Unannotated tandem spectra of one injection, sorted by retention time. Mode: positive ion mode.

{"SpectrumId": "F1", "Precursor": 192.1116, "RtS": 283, "peak_list": [[91.0108, 44], [92.0154, 8], [100.0349, 5], [106.0251, 5], [109.0242, 28], [119.0121, 100], [120.0154, 11], [192.1095, 13]]}

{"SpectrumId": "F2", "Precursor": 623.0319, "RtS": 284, "peak_list": [[245.9151, 4], [287.9314, 4], [289.9250, 5], [290.9092, 5], [331.9385, 7], [333.9331, 5], [351.9495, 9], [353.9436, 4], [373.9552, 5], [393.9591, 22], [395.9565, 4], [413.9664, 13], [415.9632, 12], [455.9790, 18], [457.9771, 6], [475.9884, 21], [477.9836, 32], [478.9815, 5], [540.0021, 100], [541.0051, 10], [558.0147, 32], [621.4169, 5], [623.0322, 98]]}

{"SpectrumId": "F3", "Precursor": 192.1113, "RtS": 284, "peak_list": [[71.9972, 6], [91.0111, 47], [93.0166, 4], [109.0255, 11], [119.0133, 100], [120.0168, 9], [176.0764, 4], [192.1130, 8]]}

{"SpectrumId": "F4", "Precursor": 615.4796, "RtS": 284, "peak_list": [[80.0032, 4], [99.0009, 4], [111.0416, 5], [113.0202, 4], [115.0362, 5], [117.0428, 3], [121.0643, 4], [127.0372, 4], [137.0214, 4], [153.0192, 4], [169.0518, 3], [177.0596, 7], [179.0750, 4], [209.0543, 9], [217.0831, 4], [223.0698, 4], [235.0704, 4], [238.0888, 4], [256.1032, 4], [280.0696, 3], [281.1228, 4], [335.1684, 6], [341.2579, 4], [345.1430, 4], [357.1341, 12], [358.1440, 9], [371.1681, 4], [383.1965, 4], [417.2072, 3], [464.2887, 3], [565.9209, 6], [612.3511, 24], [613.2202, 5], [613.3464, 21], [613.4626, 16], [615.4823, 100]]}

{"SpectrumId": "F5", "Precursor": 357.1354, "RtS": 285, "peak_list": [[87.9761, 16], [103.0369, 6], [104.0412, 4], [107.0451, 4], [123.0420, 6], [136.0824, 5], [137.0636, 7], [142.9051, 16], [153.0579, 5], [159.0846, 5], [163.1154, 4], [185.0857, 4], [215.0580, 4], [221.0888, 6], [355.1419, 16], [355.1958, 5], [355.2671, 16], [357.1358, 100]]}

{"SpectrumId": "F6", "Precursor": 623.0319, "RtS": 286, "peak_list": [[289.9255, 5], [290.9092, 5], [311.9317, 4], [329.9460, 4], [331.9394, 13], [351.9483, 6], [353.9419, 5], [373.9549, 4], [391.9644, 4], [393.9599, 22], [413.9682, 11], [415.9637, 11], [455.9788, 17], [457.9731, 6], [475.9882, 19], [477.9835, 34], [540.0035, 87], [541.0038, 12], [558.0132, 30], [559.0182, 6], [621.4199, 6], [623.0314, 100]]}

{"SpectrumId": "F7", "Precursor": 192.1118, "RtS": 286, "peak_list": [[71.9972, 6], [91.0109, 58], [92.0110, 4], [109.0246, 11], [110.0280, 4], [119.0128, 100], [120.0137, 10], [131.0512, 4], [154.0115, 6], [162.0588, 4], [192.1149, 15]]}

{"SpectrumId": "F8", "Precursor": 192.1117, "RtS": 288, "peak_list": [[91.0116, 40], [109.0251, 10], [110.0308, 6], [119.0116, 100], [120.0139, 10], [148.0771, 5], [163.0553, 5], [175.0448, 4], [176.0340, 5], [192.1118, 16]]}

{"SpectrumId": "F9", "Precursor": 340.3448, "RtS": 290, "peak_list": [[88.0311, 7], [93.0276, 5], [95.0447, 4], [97.0587, 4], [102.0496, 7], [107.0457, 4], [109.0201, 4], [109.0614, 6], [116.0706, 5], [121.0262, 4], [123.0420, 3], [130.0865, 4], [135.0450, 3], [137.0245, 7], [138.0658, 4], [139.0408, 7], [142.9051, 3], [145.0667, 4], [151.0395, 4], [165.0611, 4], [168.0450, 4], [183.0353, 4], [209.0553, 5], [256.2410, 10], [282.2582, 3], [338.3348, 4], [340.3443, 100]]}

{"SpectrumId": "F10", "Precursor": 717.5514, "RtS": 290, "peak_list": [[89.0138, 2], [113.0226, 2], [123.0036, 2], [123.0432, 3], [141.0547, 2], [144.0173, 2], [153.0587, 2], [155.0755, 2], [163.0433, 2], [165.0236, 2], [179.0380, 2], [184.0462, 7], [186.0853, 3], [193.0569, 3], [271.1971, 2], [281.1364, 2], [297.1161, 2], [317.1577, 2], [351.1680, 2], [357.1376, 3], [383.1441, 2], [419.1822, 3], [433.2621, 2], [437.2368, 2], [495.2582, 9], [551.3198, 7], [607.3843, 7], [663.4576, 3], [714.2484, 2], [714.4583, 2], [714.5370, 2], [715.5357, 6], [717.5508, 100]]}

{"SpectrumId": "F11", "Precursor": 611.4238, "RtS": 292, "peak_list": [[109.0612, 2], [115.0739, 3], [123.0058, 2], [124.0495, 3], [137.0244, 4], [173.1244, 5], [179.0744, 2], [181.0551, 2], [195.0742, 2], [197.0514, 3], [211.0699, 3], [237.1282, 2], [253.0860, 3], [324.1376, 2], [327.0665, 4], [335.1685, 2], [357.1366, 4], [358.1348, 2], [383.1310, 15], [384.1342, 6], [439.1960, 100], [440.1988, 20], [441.2026, 3], [495.2602, 85], [496.2632, 20], [497.2623, 5], [498.2728, 2], [551.3273, 45], [552.3248, 17], [553.3132, 2], [573.3113, 17], [574.3132, 6], [581.3269, 4], [583.3742, 2], [609.3563, 36], [611.4205, 42]]}

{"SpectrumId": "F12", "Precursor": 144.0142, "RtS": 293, "peak_list": [[85.9739, 4], [87.9685, 4], [98.0552, 6], [98.9856, 8], [111.9814, 42], [112.9902, 100], [113.9984, 9], [114.9866, 7], [121.9285, 94], [123.9267, 9], [126.0004, 43], [131.9268, 16], [144.0147, 42]]}

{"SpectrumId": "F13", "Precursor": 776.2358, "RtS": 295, "peak_list": [[72.9993, 5], [91.0143, 4], [149.0114, 4], [167.0249, 13], [223.0401, 32], [224.0415, 6], [225.0205, 14], [239.0734, 4], [266.9802, 3], [281.0336, 6], [284.9930, 26], [285.9935, 5], [297.0655, 10], [299.0456, 54], [300.0461, 15], [301.0445, 9], [303.0045, 6], [341.0053, 5], [355.0577, 100], [356.0590, 36], [357.0554, 17], [358.0558, 4], [359.0165, 47], [360.0182, 13], [361.0144, 8], [371.0901, 32], [372.0912, 10], [373.0746, 9], [374.0739, 3], [415.0290, 6], [429.0814, 23], [430.0807, 9], [431.0796, 5], [445.1124, 8], [446.1132, 4], [503.1037, 4]]}

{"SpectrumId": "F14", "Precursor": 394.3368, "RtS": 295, "peak_list": [[103.0337, 1], [106.0248, 1], [109.0632, 1], [123.0449, 1], [124.0433, 1], [134.0612, 19], [135.0658, 2], [148.9918, 1], [171.0511, 1], [183.0866, 1], [195.0978, 1], [197.1094, 1], [198.0747, 1], [209.0533, 1], [209.1048, 1], [211.1276, 1], [214.1139, 1], [221.0904, 1], [224.1306, 1], [225.1035, 1], [227.0179, 1], [227.1241, 1], [236.1145, 1], [250.1489, 1], [251.1501, 1], [253.1379, 3], [253.1794, 1], [267.1581, 1], [268.1632, 9], [269.1686, 3], [307.1394, 1], [322.2394, 7], [323.2444, 5], [324.2488, 1], [357.1263, 1], [394.3374, 100]]}

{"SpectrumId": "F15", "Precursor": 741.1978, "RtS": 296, "peak_list": [[72.9996, 6], [91.0137, 4], [147.0326, 4], [149.0120, 15], [150.0139, 2], [167.0255, 40], [168.0259, 5], [169.0234, 3], [221.0610, 5], [225.0203, 21], [226.0205, 4], [239.0738, 31], [240.0750, 6], [241.0715, 3], [281.0342, 11], [282.0327, 3], [284.9924, 10], [299.0457, 100], [300.0465, 26], [301.0439, 14], [341.0050, 6], [344.9636, 16], [345.9629, 4], [346.9619, 3], [355.0580, 17], [356.0586, 6], [357.0553, 3], [359.0166, 53], [360.0179, 17], [361.0153, 10], [415.0290, 22], [416.0290, 8], [417.0257, 5], [429.0815, 9], [430.0819, 3], [503.1038, 4]]}

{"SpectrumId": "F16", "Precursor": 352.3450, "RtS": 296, "peak_list": [[83.0412, 2], [86.0520, 5], [87.0007, 3], [97.0220, 4], [103.0353, 9], [107.0439, 3], [113.0215, 3], [119.0438, 3], [139.0442, 3], [149.0632, 3], [156.1063, 2], [170.1220, 2], [175.1060, 2], [177.0579, 2], [179.0346, 2], [186.1587, 9], [235.0714, 3], [237.0913, 3], [247.1129, 2], [293.1211, 7], [293.1569, 3], [350.1724, 3], [352.3442, 100]]}

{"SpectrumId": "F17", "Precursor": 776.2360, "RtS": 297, "peak_list": [[72.9995, 6], [91.0137, 4], [149.0121, 5], [167.0255, 13], [223.0405, 32], [224.0415, 7], [225.0206, 15], [239.0731, 4], [266.9802, 4], [281.0339, 7], [284.9920, 27], [285.9933, 6], [286.9901, 4], [297.0668, 9], [299.0456, 57], [300.0464, 16], [301.0441, 8], [303.0046, 5], [341.0050, 5], [344.9627, 3], [355.0576, 100], [356.0587, 32], [357.0557, 19], [358.0569, 4], [359.0165, 47], [360.0173, 15], [361.0149, 8], [371.0898, 25], [372.0915, 9], [373.0753, 9], [415.0283, 6], [429.0809, 18], [430.0829, 7], [431.0794, 5], [445.1128, 7], [503.1030, 3]]}

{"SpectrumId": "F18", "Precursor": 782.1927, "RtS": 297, "peak_list": [[72.9981, 5], [167.0241, 8], [223.0408, 13], [224.0414, 9], [225.0248, 8], [284.9940, 13], [285.9915, 6], [286.9881, 8], [287.9883, 6], [298.0663, 4], [299.0462, 24], [300.0485, 18], [301.0445, 24], [302.0436, 10], [303.0375, 5], [343.0020, 5], [355.0584, 30], [356.0588, 24], [357.0559, 37], [358.0560, 20], [359.0156, 12], [359.0533, 11], [360.0196, 14], [360.0550, 4], [361.0139, 24], [362.0181, 12], [363.0122, 5], [371.0903, 5], [372.0898, 7], [373.0854, 12], [374.0876, 8], [430.0835, 5], [431.0789, 8], [432.0807, 7], [780.6395, 5], [782.1923, 100]]}

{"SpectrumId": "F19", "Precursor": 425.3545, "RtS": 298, "peak_list": [[71.0368, 23], [81.0241, 29], [82.0274, 3], [83.0407, 7], [85.0570, 11], [97.0238, 5], [97.0595, 4], [109.0253, 55], [121.0673, 5], [123.0051, 13], [123.0418, 7], [127.0394, 27], [135.0812, 4], [153.0571, 3], [155.0381, 100], [156.0445, 13], [173.0486, 7], [181.0546, 7], [183.0361, 4], [193.0576, 6], [209.0525, 6], [211.0724, 4], [223.0681, 6], [235.1076, 5], [237.0892, 13], [239.0727, 4], [251.0706, 3], [263.1434, 4], [267.1041, 5], [293.1163, 4], [295.1117, 3], [295.1362, 4], [365.1832, 4], [367.2090, 3], [385.1654, 12], [423.2036, 12]]}

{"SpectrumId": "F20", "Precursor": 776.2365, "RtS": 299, "peak_list": [[72.9985, 10], [91.0136, 10], [124.0500, 14], [165.0816, 16], [166.0676, 21], [167.0256, 22], [167.0657, 7], [209.0547, 12], [223.0413, 42], [224.0425, 8], [225.0245, 16], [233.1335, 7], [239.0738, 13], [284.9944, 42], [285.9863, 9], [297.0665, 16], [299.0465, 71], [300.0464, 31], [301.0434, 14], [355.0576, 100], [356.0561, 26], [357.0552, 26], [358.0538, 7], [359.0156, 49], [360.0204, 18], [361.0105, 14], [371.0925, 20], [372.0944, 10], [373.0695, 15], [374.0667, 14], [415.0263, 14], [429.0807, 29], [430.0845, 12], [431.0786, 9], [445.1147, 7], [503.0991, 9]]}

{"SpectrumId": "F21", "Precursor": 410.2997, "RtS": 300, "peak_list": [[99.0029, 4], [121.0620, 4], [123.0064, 8], [123.0390, 4], [126.0007, 100], [127.0037, 7], [127.9976, 5], [133.0677, 3], [137.0585, 4], [137.0959, 5], [149.0300, 3], [155.0393, 5], [155.0740, 3], [163.0440, 4], [165.0652, 3], [179.0408, 3], [179.0812, 4], [181.0500, 5], [193.0635, 4], [195.0710, 5], [235.0757, 4], [237.0872, 8], [249.1244, 3], [251.0660, 4], [277.1223, 4], [349.1919, 3], [371.1539, 24], [372.1583, 6], [389.1650, 5], [408.2397, 4], [408.3807, 3], [410.2961, 43]]}

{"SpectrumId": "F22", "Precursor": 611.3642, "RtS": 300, "peak_list": [[311.0698, 2], [367.1332, 3], [387.1040, 9], [388.1081, 3], [443.1704, 43], [444.1741, 10], [445.1771, 2], [499.2354, 100], [500.2378, 38], [501.2418, 5], [555.2999, 21], [556.3030, 8], [557.3063, 2], [611.3560, 6]]}

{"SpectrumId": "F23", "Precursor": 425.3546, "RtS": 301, "peak_list": [[71.0378, 9], [81.0240, 21], [85.0564, 22], [86.0609, 2], [99.0390, 2], [105.0289, 2], [109.0253, 38], [109.0603, 2], [110.0279, 1], [121.0234, 1], [124.0496, 3], [127.0387, 36], [128.0443, 3], [139.0425, 2], [155.0385, 100], [156.0430, 10], [157.0428, 2], [163.0437, 1], [165.0616, 1], [173.0498, 5], [179.0745, 2], [181.0538, 1], [197.0487, 1], [236.1220, 1], [237.0877, 6], [265.0843, 2], [267.1007, 2], [279.1452, 1], [281.1471, 2], [281.1916, 2], [293.1203, 1], [335.1703, 2], [385.1688, 5], [386.1694, 2], [423.1959, 2], [425.3582, 2]]}

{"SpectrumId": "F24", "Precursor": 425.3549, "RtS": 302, "peak_list": [[71.0381, 12], [72.0407, 1], [79.0073, 2], [81.0242, 28], [85.0563, 16], [86.0603, 2], [91.0113, 1], [109.0252, 36], [110.0276, 5], [123.0041, 1], [123.0804, 1], [127.0391, 35], [127.1130, 2], [128.0436, 3], [137.0249, 1], [139.0401, 1], [144.0153, 1], [155.0380, 100], [156.0418, 7], [173.0540, 2], [177.0619, 1], [179.0392, 1], [181.0587, 2], [193.0565, 1], [209.0582, 1], [223.0716, 2], [235.1045, 1], [237.0901, 2], [251.1057, 2], [295.1335, 2], [365.1814, 1], [422.2987, 1], [423.1927, 1], [423.2295, 4]]}

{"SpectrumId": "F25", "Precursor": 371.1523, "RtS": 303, "peak_list": [[99.0376, 6], [137.0228, 4], [137.0606, 5], [179.0400, 6], [209.0518, 6], [237.0876, 5], [255.0981, 4], [368.4110, 7], [369.1822, 7], [371.1526, 100]]}

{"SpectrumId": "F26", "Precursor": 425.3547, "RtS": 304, "peak_list": [[71.0377, 14], [81.0245, 34], [82.0278, 3], [85.0567, 23], [109.0250, 35], [110.0297, 3], [121.0630, 1], [127.0387, 35], [128.0435, 2], [137.0236, 2], [155.0386, 100], [156.0426, 8], [173.0502, 7], [181.0549, 1], [196.0705, 1], [237.0896, 1], [281.1907, 1], [295.1313, 1], [385.1669, 1]]}

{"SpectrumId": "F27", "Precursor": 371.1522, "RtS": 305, "peak_list": [[121.0641, 5], [123.0454, 5], [175.0800, 5], [179.0389, 6], [183.0385, 7], [197.0928, 5], [209.0555, 7], [223.0664, 8], [228.9707, 5], [286.9957, 7], [311.2827, 5], [337.1240, 5], [368.3744, 9], [368.4173, 10], [369.3759, 6], [369.4156, 8], [371.1519, 100]]}

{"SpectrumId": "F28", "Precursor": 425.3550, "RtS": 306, "peak_list": [[71.0376, 13], [72.0406, 1], [79.0091, 1], [81.0243, 34], [82.0284, 3], [85.0562, 22], [86.0603, 1], [99.0387, 1], [109.0252, 41], [110.0292, 3], [123.0075, 1], [124.0506, 1], [127.0390, 40], [127.1114, 1], [128.0432, 4], [155.0384, 100], [156.0421, 11], [173.0515, 3], [235.1095, 1]]}

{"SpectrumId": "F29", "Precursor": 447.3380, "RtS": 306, "peak_list": [[86.0524, 1], [97.0240, 1], [102.0852, 1], [111.0368, 1], [121.0624, 1], [123.0433, 2], [135.0460, 1], [148.9902, 12], [149.9961, 2], [151.0505, 1], [167.0040, 1], [169.0633, 1], [177.0273, 1], [223.1091, 1], [237.0878, 1], [321.1901, 7], [322.1851, 1], [387.2359, 1], [389.1574, 1], [445.2633, 1], [445.3132, 2], [447.3382, 100]]}

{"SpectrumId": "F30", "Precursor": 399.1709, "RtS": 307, "peak_list": [[109.0674, 6], [113.0205, 6], [119.0472, 7], [123.0486, 6], [123.0805, 5], [139.0828, 8], [142.9053, 36], [151.1133, 8], [161.0624, 6], [179.0818, 6], [183.0347, 14], [209.0507, 7], [237.0860, 7], [246.2016, 6], [255.1021, 5], [269.1167, 6], [319.2055, 11], [320.2126, 5], [399.1677, 100]]}

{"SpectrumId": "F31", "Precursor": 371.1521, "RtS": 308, "peak_list": [[83.0043, 5], [109.0634, 6], [111.0018, 5], [121.0641, 5], [137.0205, 5], [139.0403, 5], [151.0418, 7], [209.0884, 5], [237.0940, 5], [255.1035, 6], [266.9800, 5], [284.9988, 4], [311.1258, 5], [337.1151, 5], [368.3800, 8], [368.4098, 10], [369.1739, 7], [369.2614, 9], [369.3871, 6], [371.1522, 100]]}

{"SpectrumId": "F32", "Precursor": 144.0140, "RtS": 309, "peak_list": [[70.9457, 7], [80.0043, 4], [103.9170, 4], [111.9820, 35], [112.9905, 100], [113.9948, 7], [121.9286, 91], [122.9316, 5], [123.9291, 7], [126.0002, 34], [131.9257, 14], [144.0141, 28]]}

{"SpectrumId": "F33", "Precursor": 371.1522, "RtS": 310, "peak_list": [[109.0649, 6], [111.0400, 8], [124.0480, 7], [124.9820, 7], [128.1089, 11], [130.1220, 20], [151.0404, 4], [165.0637, 4], [195.0743, 4], [197.1041, 4], [237.0902, 5], [238.0956, 6], [256.2417, 10], [257.2468, 8], [299.0424, 6], [312.3110, 19], [368.3784, 87], [369.2885, 10], [369.3828, 50], [371.1522, 100]]}

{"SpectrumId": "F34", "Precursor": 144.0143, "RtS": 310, "peak_list": [[85.9736, 8], [91.0102, 5], [103.9161, 10], [111.9815, 47], [112.9903, 100], [121.9290, 95], [123.9276, 13], [126.0019, 30], [131.9262, 23], [144.0144, 49]]}

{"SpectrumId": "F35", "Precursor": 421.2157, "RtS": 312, "peak_list": [[71.0375, 3], [79.0081, 3], [81.0243, 16], [85.0565, 2], [109.0242, 21], [123.0042, 2], [123.0433, 3], [124.0508, 1], [127.0397, 16], [127.0810, 2], [139.0405, 1], [151.0835, 2], [155.0383, 42], [161.1010, 1], [175.0829, 2], [177.0606, 2], [179.0455, 1], [209.0595, 1], [247.0776, 1], [277.1161, 2], [277.1522, 2], [300.2206, 1], [333.2038, 2], [341.2539, 100], [342.2582, 19], [343.2551, 3], [363.1701, 3], [365.1818, 1], [403.3833, 1], [419.2283, 4], [419.3155, 1], [421.2137, 3]]}

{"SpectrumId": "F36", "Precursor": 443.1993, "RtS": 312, "peak_list": [[109.0631, 2], [111.0402, 2], [115.0356, 2], [123.0032, 3], [123.0404, 2], [123.0797, 1], [139.0403, 1], [142.9045, 21], [144.9031, 2], [177.1008, 2], [179.0777, 1], [187.0803, 2], [193.0558, 2], [223.0670, 2], [237.1248, 2], [253.1199, 2], [295.1719, 1], [309.1483, 2], [323.2438, 2], [363.2354, 6], [441.3248, 1], [441.3585, 1], [443.1981, 100]]}

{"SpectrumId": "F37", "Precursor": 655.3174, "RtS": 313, "peak_list": [[83.0041, 3], [109.0612, 3], [137.0230, 5], [139.0425, 3], [144.0101, 3], [145.0251, 4], [174.9857, 13], [180.9974, 35], [181.0563, 5], [181.9994, 3], [193.0581, 5], [227.0233, 13], [228.0301, 4], [233.0876, 6], [234.0393, 4], [257.0375, 5], [280.2479, 4], [283.0905, 25], [313.1056, 33], [331.1154, 4], [332.1136, 4], [339.1537, 3], [369.1722, 50], [370.1762, 12], [387.1938, 7], [487.1272, 10], [488.1228, 4], [543.1893, 81], [544.1959, 17], [545.1904, 3], [599.2531, 100], [600.2523, 19], [601.2598, 7], [625.3523, 4], [653.3602, 4], [655.3185, 59]]}

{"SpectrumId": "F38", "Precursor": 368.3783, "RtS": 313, "peak_list": [[85.0205, 5], [102.0521, 5], [115.0006, 4], [121.0639, 4], [123.0072, 4], [123.0408, 6], [123.0826, 5], [130.0852, 4], [153.0251, 4], [155.0750, 5], [158.0774, 4], [172.1390, 11], [179.0373, 8], [200.1730, 8], [209.0583, 5], [228.2483, 8], [237.0866, 4], [266.9770, 5], [279.0978, 4], [311.2721, 3], [312.3085, 7], [368.3784, 100]]}

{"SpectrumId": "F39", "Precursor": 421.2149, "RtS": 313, "peak_list": [[81.0244, 17], [85.0575, 6], [88.0681, 1], [97.0227, 2], [107.0465, 1], [109.0249, 17], [123.0050, 2], [123.0446, 1], [124.0479, 2], [127.0380, 14], [133.0653, 2], [139.0446, 1], [146.9475, 1], [147.0838, 1], [149.0255, 1], [149.1024, 1], [155.0380, 21], [173.0507, 2], [191.0421, 1], [193.0589, 1], [207.0746, 1], [219.0752, 1], [237.0880, 2], [255.1005, 1], [307.1453, 2], [341.2538, 100], [342.2556, 23], [343.2608, 3], [351.1711, 1], [361.2256, 2], [405.2184, 1], [419.1977, 1], [419.2375, 4]]}

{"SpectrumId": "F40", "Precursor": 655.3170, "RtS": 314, "peak_list": [[83.0052, 12], [115.0739, 4], [137.0230, 4], [144.0106, 4], [145.0226, 3], [147.0885, 6], [165.0649, 3], [174.9898, 15], [180.9986, 24], [182.0010, 3], [189.1373, 3], [195.0730, 7], [209.0579, 4], [221.0910, 5], [227.0249, 14], [233.0860, 5], [237.0931, 4], [251.1066, 3], [257.0365, 8], [283.0924, 22], [284.0964, 6], [295.0972, 5], [313.1046, 63], [314.1153, 7], [369.1725, 79], [370.1745, 10], [449.1385, 4], [487.1254, 22], [543.1873, 98], [544.1837, 23], [599.2535, 100], [600.2589, 38], [601.2538, 11], [625.3589, 4], [653.4946, 4], [655.3197, 60]]}

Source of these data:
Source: Pseudo-nitzschia multistriata
Instrument: impact HD
Study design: and exo-metabolomes of different Pseudo-nitzschia multistriata diatom strains were profiled by LC-MS/MS. Cell pellets (endometabolome) and culture medium extracts (exometabolome) from many strains were analysed, together with medium blanks and QC runs.
Extract: methanol; C18 solid phase extraction
Material: culture supernatant (exometabolome)
Data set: Pseudo-nitzschia multistriata
Keywords: Pseudo-nitzschia, Natural Products, Endometabolome, Exometabolome
Repository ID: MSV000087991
